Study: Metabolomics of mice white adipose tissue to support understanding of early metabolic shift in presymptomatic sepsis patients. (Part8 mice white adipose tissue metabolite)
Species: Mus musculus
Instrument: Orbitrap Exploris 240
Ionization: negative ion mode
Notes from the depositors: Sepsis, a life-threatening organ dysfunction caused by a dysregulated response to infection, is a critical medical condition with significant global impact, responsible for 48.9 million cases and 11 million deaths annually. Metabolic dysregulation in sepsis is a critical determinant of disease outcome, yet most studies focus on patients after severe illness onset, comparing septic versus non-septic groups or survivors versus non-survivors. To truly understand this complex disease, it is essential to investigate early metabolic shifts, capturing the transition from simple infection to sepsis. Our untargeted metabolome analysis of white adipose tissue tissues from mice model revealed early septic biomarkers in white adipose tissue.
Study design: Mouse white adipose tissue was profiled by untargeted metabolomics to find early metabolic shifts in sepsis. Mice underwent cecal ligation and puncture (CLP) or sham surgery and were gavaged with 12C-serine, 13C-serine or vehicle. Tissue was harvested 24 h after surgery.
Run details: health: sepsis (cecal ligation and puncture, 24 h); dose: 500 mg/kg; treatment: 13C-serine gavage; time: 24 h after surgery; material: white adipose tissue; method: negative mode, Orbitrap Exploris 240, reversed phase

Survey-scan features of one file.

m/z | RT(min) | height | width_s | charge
169.925 | 4.90 | 4.1e4 | 18 | -
210.885 | 4.92 | 4.9e4 | 27 | -
361.961 | 4.94 | 1.4e5 | 3 | -
351.932 | 4.94 | 1.2e5 | 3 | -
371.990 | 4.94 | 9.7e4 | 3 | -
353.929 | 4.94 | 6.7e4 | 3 | -
363.958 | 4.94 | 4.8e4 | 3 | -
297.827 | 4.95 | 5.5e4 | 13 | -
279.905 | 4.95 | 4.2e4 | 18 | -
133.907 | 4.97 | 9.4e4 | 14 | -
213.915 | 4.97 | 7.7e4 | 19 | -
230.843 | 4.97 | 5.8e4 | 20 | -
484.790 | 4.97 | 4.8e4 | 45 | -
611.718 | 4.97 | 4.0e4 | 26 | -
289.934 | 4.97 | 3.9e4 | 16 | -
216.871 | 4.97 | 3.4e4 | 9 | -
201.889 | 4.98 | 9.2e4 | 14 | -
237.934 | 4.98 | 6.3e4 | 17 | -
157.899 | 4.98 | 4.6e4 | 14 | -
476.094 | 5.00 | 1.8e5 | 3 | -
231.871 | 5.01 | 1.1e5 | 65 | -
288.157 | 5.02 | 4.2e4 | 3 | -
340.836 | 5.02 | 3.1e4 | 23 | -
427.915 | 5.05 | 1.3e5 | 3 | -
429.912 | 5.05 | 1.2e5 | 3 | -
335.061 | 5.05 | 1.1e5 | 3 | -
512.929 | 5.05 | 9.0e4 | 3 | -
339.838 | 5.05 | 7.3e4 | 6 | -
414.945 | 5.05 | 6.8e4 | 3 | -
383.043 | 5.05 | 6.0e4 | 3 | -
511.919 | 5.05 | 4.9e4 | 2 | -
479.983 | 5.05 | 4.0e4 | 3 | -
389.943 | 5.05 | 3.8e4 | 3 | -
320.173 | 5.05 | 3.7e4 | 3 | -
397.031 | 5.05 | 3.5e4 | 2 | -
185.947 | 5.05 | 3.3e4 | 6 | -
366.998 | 5.07 | 5.2e4 | 3 | -
469.955 | 5.07 | 4.2e4 | 3 | -
257.819 | 5.10 | 9.6e4 | 25 | -
227.905 | 5.10 | 5.4e4 | 10 | -
229.902 | 5.10 | 4.9e4 | 6 | -
255.822 | 5.11 | 1.0e5 | 26 | -
143.865 | 5.11 | 3.1e4 | 26 | -
223.840 | 5.12 | 3.5e4 | 53 | -
201.124 | 5.14 | 1.4e5 | 3 | -
316.801 | 5.18 | 6.2e4 | 26 | -
251.079 | 5.19 | 5.4e4 | 3 | -
285.909 | 5.19 | 4.3e4 | 87 | -
91.912 | 5.21 | 8.2e4 | 25 | -
267.848 | 5.21 | 5.0e4 | 26 | -
375.843 | 5.21 | 4.1e4 | 26 | -
240.872 | 5.22 | 4.6e4 | 26 | -
141.913 | 5.23 | 4.8e4 | 26 | -
213.873 | 5.24 | 1.1e5 | 25 | -
242.887 | 5.24 | 7.3e4 | 25 | -
219.951 | 5.24 | 3.1e4 | 25 | -
307.856 | 5.28 | 2.0e5 | 27 | -
133.907 | 5.28 | 9.1e4 | 19 | -
656.715 | 5.28 | 9.0e4 | 25 | -
494.790 | 5.28 | 8.8e4 | 100 | -
177.957 | 5.29 | 1.9e5 | 28 | -
275.880 | 5.29 | 6.4e4 | 27 | -
226.900 | 5.29 | 5.6e4 | 25 | -
921.515 | 5.29 | 4.0e4 | 3 | -
462.221 | 5.30 | 6.5e4 | 3 | -
521.774 | 5.30 | 5.3e4 | 26 | -
145.881 | 5.30 | 4.7e4 | 16 | -
533.774 | 5.30 | 4.7e4 | 26 | -
309.856 | 5.30 | 3.5e4 | 25 | -
210.879 | 5.30 | 3.4e4 | 24 | -
512.794 | 5.30 | 3.1e4 | 23 | -
305.860 | 5.31 | 3.1e4 | 27 | -
215.140 | 5.32 | 4.9e4 | 3 | -
498.785 | 5.32 | 4.3e4 | 26 | -
242.852 | 5.32 | 3.7e4 | 26 | -
417.962 | 5.34 | 7.2e4 | 3 | -
556.720 | 5.34 | 3.5e4 | 25 | -
427.991 | 5.35 | 9.1e4 | 3 | -
343.210 | 5.35 | 6.3e4 | 3 | -
131.035 | 5.36 | 4.6e4 | 3 | -
340.854 | 5.37 | 3.6e4 | 26 | -
204.897 | 5.37 | 3.1e4 | 26 | -
192.993 | 5.38 | 8.0e4 | 28 | -
163.929 | 5.38 | 5.7e4 | 26 | -
199.887 | 5.38 | 3.6e4 | 25 | -
408.789 | 5.38 | 3.5e4 | 7 | -
195.874 | 5.38 | 3.2e4 | 26 | -
252.830 | 5.38 | 3.0e4 | 25 | -
207.976 | 5.40 | 5.9e4 | 83 | -
554.720 | 5.40 | 5.8e4 | 25 | -
476.776 | 5.40 | 5.5e4 | 26 | -
404.846 | 5.40 | 3.7e4 | 23 | -
155.897 | 5.40 | 3.6e4 | 24 | -
335.065 | 5.40 | 3.0e4 | 4 | -
239.903 | 5.41 | 1.8e5 | 201 | -
395.157 | 5.41 | 8.6e4 | 3 | -
335.862 | 5.41 | 5.0e4 | 26 | -
283.068 | 5.42 | 1.7e5 | 3 | -
308.864 | 5.42 | 7.8e4 | 26 | -
482.790 | 5.42 | 7.6e4 | 26 | 1
466.817 | 5.42 | 4.9e4 | 17 | -
349.836 | 5.42 | 4.0e4 | 21 | -
534.780 | 5.42 | 3.2e4 | 22 | -
130.875 | 5.42 | 3.1e4 | 27 | -
250.884 | 5.42 | 3.0e4 | 26 | -
159.916 | 5.42 | 3.0e4 | 28 | -
326.830 | 5.43 | 2.0e5 | 26 | 1
187.861 | 5.43 | 1.4e5 | 29 | -
183.848 | 5.43 | 1.2e5 | 29 | -
182.897 | 5.43 | 1.1e5 | 28 | -
197.890 | 5.43 | 1.1e5 | 27 | -
138.907 | 5.43 | 1.0e5 | 28 | -
193.877 | 5.43 | 8.7e4 | 27 | -
203.906 | 5.43 | 6.1e4 | 26 | -
627.845 | 5.43 | 6.0e4 | 3 | -
334.864 | 5.43 | 5.7e4 | 25 | -
297.827 | 5.43 | 5.4e4 | 25 | -
298.835 | 5.43 | 4.2e4 | 20 | -
318.798 | 5.43 | 4.2e4 | 25 | -
214.880 | 5.43 | 3.0e4 | 24 | -
275.906 | 5.43 | 3.0e4 | 27 | -
168.836 | 5.44 | 7.6e4 | 55 | -
472.834 | 5.44 | 4.1e4 | 25 | -
210.867 | 5.44 | 3.5e4 | 8 | -
167.928 | 5.45 | 1.7e5 | 25 | -
238.875 | 5.45 | 1.4e5 | 25 | -
201.889 | 5.45 | 1.4e5 | 24 | -
129.867 | 5.45 | 1.3e5 | 25 | -
148.879 | 5.45 | 1.3e5 | 25 | -
213.915 | 5.45 | 1.0e5 | 25 | -
189.870 | 5.45 | 9.1e4 | 25 | -
123.878 | 5.45 | 8.7e4 | 25 | -
195.811 | 5.45 | 8.4e4 | 8 | -
252.916 | 5.45 | 8.4e4 | 25 | -
133.907 | 5.45 | 8.2e4 | 6 | -
157.899 | 5.45 | 7.2e4 | 4 | -
203.886 | 5.45 | 7.2e4 | 24 | -
303.913 | 5.45 | 7.2e4 | 25 | -
165.844 | 5.45 | 7.0e4 | 6 | -
279.906 | 5.45 | 6.9e4 | 5 | -
85.947 | 5.45 | 5.6e4 | 6 | -
289.934 | 5.45 | 4.3e4 | 25 | -
150.876 | 5.45 | 3.5e4 | 25 | -
221.842 | 5.47 | 1.9e5 | 27 | -
209.834 | 5.47 | 1.9e5 | 25 | -
219.863 | 5.47 | 1.8e5 | 25 | -
187.873 | 5.47 | 1.2e5 | 25 | -
197.808 | 5.47 | 1.1e5 | 25 | -
144.923 | 5.47 | 1.0e5 | 26 | -
228.846 | 5.47 | 9.2e4 | 25 | -
283.856 | 5.47 | 7.3e4 | 5 | -
224.895 | 5.47 | 6.1e4 | 25 | -
230.843 | 5.47 | 6.0e4 | 6 | -
234.924 | 5.47 | 5.7e4 | 23 | -
199.805 | 5.47 | 5.7e4 | 26 | -
243.890 | 5.47 | 5.3e4 | 25 | -
143.884 | 5.47 | 5.2e4 | 25 | -
119.908 | 5.47 | 5.1e4 | 4 | -
159.897 | 5.47 | 3.0e4 | 16 | -
180.973 | 5.48 | 1.7e5 | 68 | -
265.851 | 5.48 | 6.9e4 | 27 | -
233.861 | 5.48 | 4.7e4 | 25 | -
170.833 | 5.49 | 1.2e5 | 51 | -
431.038 | 5.50 | 1.5e5 | 2 | -
638.916 | 5.50 | 1.1e5 | 3 | -
334.961 | 5.50 | 9.6e4 | 5 | -
334.035 | 5.50 | 8.6e4 | 3 | -
112.040 | 5.50 | 7.6e4 | 3 | -
263.026 | 5.51 | 1.8e5 | 5 | -
488.179 | 5.51 | 1.8e5 | 3 | -
386.040 | 5.51 | 1.6e5 | 5 | 1
480.145 | 5.51 | 1.4e5 | 3 | -
390.149 | 5.51 | 1.3e5 | 3 | -
255.045 | 5.51 | 1.1e5 | 3 | -
391.037 | 5.51 | 1.0e5 | 3 | -
299.919 | 5.51 | 8.9e4 | 7 | -
766.040 | 5.51 | 7.6e4 | 3 | 1
473.988 | 5.51 | 6.4e4 | 3 | -
398.163 | 5.51 | 5.7e4 | 3 | -
432.144 | 5.51 | 4.7e4 | 3 | -
482.142 | 5.51 | 4.4e4 | 3 | -
447.989 | 5.51 | 4.3e4 | 3 | -
556.166 | 5.51 | 4.2e4 | 3 | -
493.993 | 5.51 | 4.2e4 | 3 | -
448.010 | 5.51 | 4.2e4 | 5 | -
316.018 | 5.51 | 3.9e4 | 5 | -
465.984 | 5.51 | 3.6e4 | 5 | -
590.100 | 5.51 | 3.4e4 | 3 | -
142.944 | 5.51 | 3.2e4 | 3 | -
311.981 | 5.51 | 3.1e4 | 3 | -
171.116 | 5.52 | 2.0e5 | 3 | -
447.177 | 5.52 | 2.0e5 | 3 | -
401.065 | 5.52 | 1.5e5 | 3 | -
603.107 | 5.52 | 1.5e5 | 3 | 1
240.109 | 5.52 | 1.5e5 | 3 | -
634.288 | 5.52 | 1.4e5 | 3 | -
615.304 | 5.52 | 1.4e5 | 3 | -
157.931 | 5.52 | 1.3e5 | 4 | -
591.106 | 5.52 | 1.2e5 | 3 | 1
356.067 | 5.52 | 1.2e5 | 3 | -
229.937 | 5.52 | 1.2e5 | 4 | -
302.080 | 5.52 | 1.1e5 | 3 | -
262.018 | 5.52 | 1.1e5 | 3 | -
288.091 | 5.52 | 1.0e5 | 4 | -
458.152 | 5.52 | 9.6e4 | 3 | -
316.057 | 5.52 | 9.5e4 | 3 | -
143.952 | 5.52 | 9.5e4 | 4 | -
185.947 | 5.52 | 9.3e4 | 3 | -
415.215 | 5.52 | 9.0e4 | 3 | -
305.989 | 5.52 | 8.6e4 | 4 | -
718.230 | 5.52 | 8.4e4 | 3 | -
175.942 | 5.52 | 7.6e4 | 4 | -
630.275 | 5.52 | 7.5e4 | 3 | -
449.172 | 5.52 | 7.2e4 | 3 | -
189.940 | 5.52 | 7.2e4 | 3 | -
113.989 | 5.52 | 6.1e4 | 7 | -
346.007 | 5.52 | 5.7e4 | 3 | -
218.915 | 5.52 | 5.1e4 | 3 | -
295.999 | 5.52 | 5.0e4 | 3 | -
186.934 | 5.52 | 4.7e4 | 5 | -
581.151 | 5.52 | 4.5e4 | 3 | -
191.020 | 5.52 | 4.5e4 | 3 | -
462.165 | 5.52 | 4.3e4 | 3 | -
199.007 | 5.52 | 4.0e4 | 7 | -
141.936 | 5.52 | 3.8e4 | 6 | -
180.034 | 5.52 | 3.3e4 | 7 | -
321.001 | 5.53 | 1.6e5 | 4 | -
331.030 | 5.53 | 1.4e5 | 4 | -
513.130 | 5.53 | 1.3e5 | 4 | -
279.057 | 5.53 | 1.2e5 | 3 | -
335.043 | 5.53 | 1.0e5 | 4 | -
325.014 | 5.53 | 9.9e4 | 4 | -
433.133 | 5.53 | 9.0e4 | 3 | -
301.989 | 5.53 | 8.6e4 | 3 | -
304.078 | 5.53 | 8.4e4 | 3 | -
309.984 | 5.53 | 7.5e4 | 3 | -
322.998 | 5.53 | 6.5e4 | 4 | -
272.048 | 5.53 | 6.4e4 | 4 | -
306.028 | 5.53 | 6.2e4 | 4 | -
399.172 | 5.53 | 5.5e4 | 3 | -
290.057 | 5.53 | 5.2e4 | 3 | -
327.011 | 5.53 | 4.5e4 | 3 | -
398.183 | 5.53 | 4.3e4 | 3 | -
503.101 | 5.53 | 3.1e4 | 3 | -
316.038 | 5.55 | 1.4e5 | 3 | -
298.984 | 5.55 | 1.4e5 | 5 | -
463.983 | 5.55 | 1.3e5 | 5 | -
557.155 | 5.55 | 9.4e4 | 3 | -
640.253 | 5.55 | 8.1e4 | 3 | -
375.977 | 5.55 | 6.7e4 | 3 | -
386.005 | 5.55 | 6.3e4 | 3 | -
503.152 | 5.55 | 4.8e4 | 3 | -
263.913 | 5.55 | 4.1e4 | 3 | -
306.010 | 5.55 | 4.0e4 | 5 | -
659.094 | 5.55 | 3.0e4 | 3 | -
375.003 | 5.56 | 8.4e4 | 3 | -
431.037 | 5.56 | 8.1e4 | 3 | -
210.950 | 5.56 | 6.0e4 | 26 | -
531.970 | 5.56 | 4.4e4 | 5 | -
609.913 | 5.56 | 3.7e4 | 5 | -
453.954 | 5.56 | 3.7e4 | 5 | -
341.835 | 5.56 | 3.6e4 | 14 | -
474.074 | 5.57 | 1.6e5 | 2 | -
265.004 | 5.57 | 1.6e5 | 3 | -
289.945 | 5.57 | 1.6e5 | 3 | -
550.111 | 5.57 | 1.5e5 | 3 | -
366.131 | 5.57 | 1.1e5 | 3 | -
426.089 | 5.57 | 1.0e5 | 3 | -
291.942 | 5.57 | 1.0e5 | 2 | -
504.106 | 5.57 | 8.8e4 | 3 | -
339.838 | 5.57 | 7.6e4 | 8 | -
367.960 | 5.57 | 7.3e4 | 3 | -
158.908 | 5.57 | 6.7e4 | 7 | -
377.989 | 5.57 | 6.4e4 | 3 | -
318.013 | 5.57 | 4.9e4 | 5 | -
147.045 | 5.57 | 4.0e4 | 3 | -
376.982 | 5.58 | 1.3e5 | 3 | -
256.955 | 5.58 | 1.3e5 | 69 | -
288.937 | 5.58 | 9.3e4 | 3 | -
455.933 | 5.58 | 8.8e4 | 3 | -
300.963 | 5.58 | 6.8e4 | 3 | -
290.934 | 5.58 | 5.4e4 | 3 | -
321.972 | 5.58 | 4.9e4 | 3 | -
630.866 | 5.58 | 4.2e4 | 3 | -
228.960 | 5.58 | 3.7e4 | 14 | -
366.952 | 5.58 | 3.7e4 | 3 | -
170.833 | 5.59 | 1.7e5 | 60 | -
168.836 | 5.59 | 1.1e5 | 60 | -
172.830 | 5.59 | 8.9e4 | 60 | -
257.913 | 5.60 | 1.0e5 | 72 | -
197.808 | 5.60 | 1.0e5 | 35 | -
129.867 | 5.61 | 1.3e5 | 58 | -
199.899 | 5.61 | 1.0e5 | 50 | -
466.793 | 5.61 | 3.7e4 | 35 | -
231.871 | 5.62 | 1.2e5 | 72 | -
153.913 | 5.62 | 6.4e4 | 37 | -
496.790 | 5.62 | 4.7e4 | 41 | -
344.866 | 5.62 | 3.9e4 | 24 | -
169.907 | 5.62 | 3.9e4 | 10 | -
512.794 | 5.62 | 3.0e4 | 22 | -
123.902 | 5.64 | 1.3e5 | 9 | -
134.988 | 5.64 | 1.0e5 | 62 | -
133.907 | 5.64 | 8.2e4 | 8 | -
297.827 | 5.64 | 7.0e4 | 59 | -
159.869 | 5.65 | 6.4e4 | 31 | -
221.842 | 5.66 | 1.9e5 | 58 | -
255.822 | 5.66 | 8.0e4 | 52 | -
293.114 | 5.66 | 5.6e4 | 3 | -
179.981 | 5.66 | 3.4e4 | 28 | -
163.941 | 5.68 | 8.4e4 | 39 | -
317.973 | 5.68 | 3.2e4 | 3 | -
217.119 | 5.69 | 1.4e5 | 3 | -
185.875 | 5.69 | 4.6e4 | 31 | -
259.816 | 5.69 | 3.3e4 | 26 | -
209.834 | 5.71 | 1.7e5 | 35 | -
171.879 | 5.71 | 4.0e4 | 13 | -
203.844 | 5.71 | 3.5e4 | 10 | -
210.879 | 5.71 | 3.1e4 | 29 | -
199.805 | 5.72 | 5.0e4 | 28 | -
187.873 | 5.73 | 1.1e5 | 36 | -
143.884 | 5.73 | 4.7e4 | 32 | -
223.840 | 5.73 | 4.5e4 | 52 | -
216.870 | 5.73 | 3.2e4 | 19 | -
165.844 | 5.74 | 6.8e4 | 33 | -
275.918 | 5.75 | 3.3e4 | 13 | -
219.863 | 5.78 | 1.6e5 | 58 | -
123.902 | 5.78 | 1.5e5 | 66 | -
101.941 | 5.78 | 1.4e5 | 103 | -
133.907 | 5.78 | 9.5e4 | 5 | -
252.916 | 5.78 | 9.4e4 | 35 | -
494.790 | 5.78 | 8.3e4 | 57 | -
656.715 | 5.78 | 8.0e4 | 26 | -
453.786 | 5.78 | 7.4e4 | 51 | -
265.890 | 5.78 | 4.1e4 | 16 | -
511.793 | 5.79 | 1.2e5 | 39 | -
329.998 | 5.79 | 5.0e4 | 3 | -
611.717 | 5.79 | 4.2e4 | 39 | -
308.989 | 5.80 | 1.7e5 | 3 | -
344.965 | 5.80 | 1.2e5 | 3 | -
317.020 | 5.80 | 1.2e5 | 3 | -
332.096 | 5.80 | 1.0e5 | 3 | -
308.864 | 5.80 | 8.4e4 | 92 | -
88.040 | 5.80 | 7.4e4 | 3 | -
258.146 | 5.80 | 7.0e4 | 3 | -
318.029 | 5.80 | 4.2e4 | 3 | -
288.067 | 5.80 | 4.1e4 | 3 | -
669.790 | 5.81 | 6.9e4 | 3 | -
235.109 | 5.81 | 4.8e4 | 4 | -
915.491 | 5.82 | 6.4e4 | 3 | -
204.124 | 5.82 | 4.1e4 | 3 | -
122.894 | 5.83 | 5.7e4 | 35 | -
143.865 | 5.83 | 5.1e4 | 60 | -
262.858 | 5.83 | 3.3e4 | 76 | -
145.881 | 5.83 | 3.0e4 | 25 | -
123.878 | 5.85 | 8.9e4 | 39 | -
189.870 | 5.85 | 8.0e4 | 35 | -
265.851 | 5.85 | 7.5e4 | 59 | -
157.863 | 5.85 | 3.4e4 | 33 | -
232.859 | 5.85 | 3.3e4 | 31 | -
257.819 | 5.86 | 7.9e4 | 44 | -
267.848 | 5.86 | 4.7e4 | 60 | -
595.358 | 5.87 | 9.6e4 | 3 | -
309.856 | 5.88 | 5.1e4 | 27 | -
231.135 | 5.89 | 8.6e4 | 3 | -
242.887 | 5.89 | 8.2e4 | 35 | -
498.785 | 5.89 | 3.7e4 | 37 | -
98.907 | 5.92 | 4.7e4 | 31 | -
146.935 | 5.92 | 3.6e4 | 79 | -
339.807 | 5.92 | 3.3e4 | 21 | -
240.872 | 5.94 | 5.7e4 | 36 | -
285.853 | 5.94 | 4.4e4 | 32 | -
133.907 | 5.95 | 9.2e4 | 11 | -
223.902 | 5.95 | 9.0e4 | 56 | -
213.873 | 5.95 | 8.6e4 | 36 | -
157.899 | 5.95 | 8.5e4 | 45 | -
236.929 | 5.95 | 7.6e4 | 85 | -
283.856 | 5.95 | 6.2e4 | 27 | -
159.897 | 5.95 | 4.5e4 | 11 | -
136.902 | 5.95 | 4.1e4 | 70 | -
191.860 | 5.95 | 3.6e4 | 40 | -
126.874 | 5.95 | 3.3e4 | 39 | -
275.880 | 5.96 | 6.7e4 | 71 | -
150.876 | 5.96 | 4.3e4 | 34 | -
230.843 | 5.98 | 7.1e4 | 22 | -
246.965 | 5.98 | 3.8e4 | 59 | -
259.130 | 5.99 | 9.8e4 | 3 | -
868.914 | 6.00 | 8.9e4 | 3 | -
455.787 | 6.00 | 3.2e4 | 31 | -
252.830 | 6.01 | 3.8e4 | 29 | -
195.913 | 6.01 | 3.8e4 | 48 | -
316.801 | 6.02 | 8.9e4 | 72 | -
125.899 | 6.02 | 4.9e4 | 61 | -
408.789 | 6.04 | 3.3e4 | 62 | -
233.097 | 6.06 | 1.1e5 | 3 | -
263.866 | 6.06 | 3.7e4 | 56 | -
251.104 | 6.07 | 1.1e5 | 3 | -
133.907 | 6.08 | 1.0e5 | 31 | -
91.912 | 6.08 | 7.3e4 | 74 | -
325.833 | 6.09 | 4.2e4 | 72 | -
171.012 | 6.10 | 1.1e5 | 3 | -
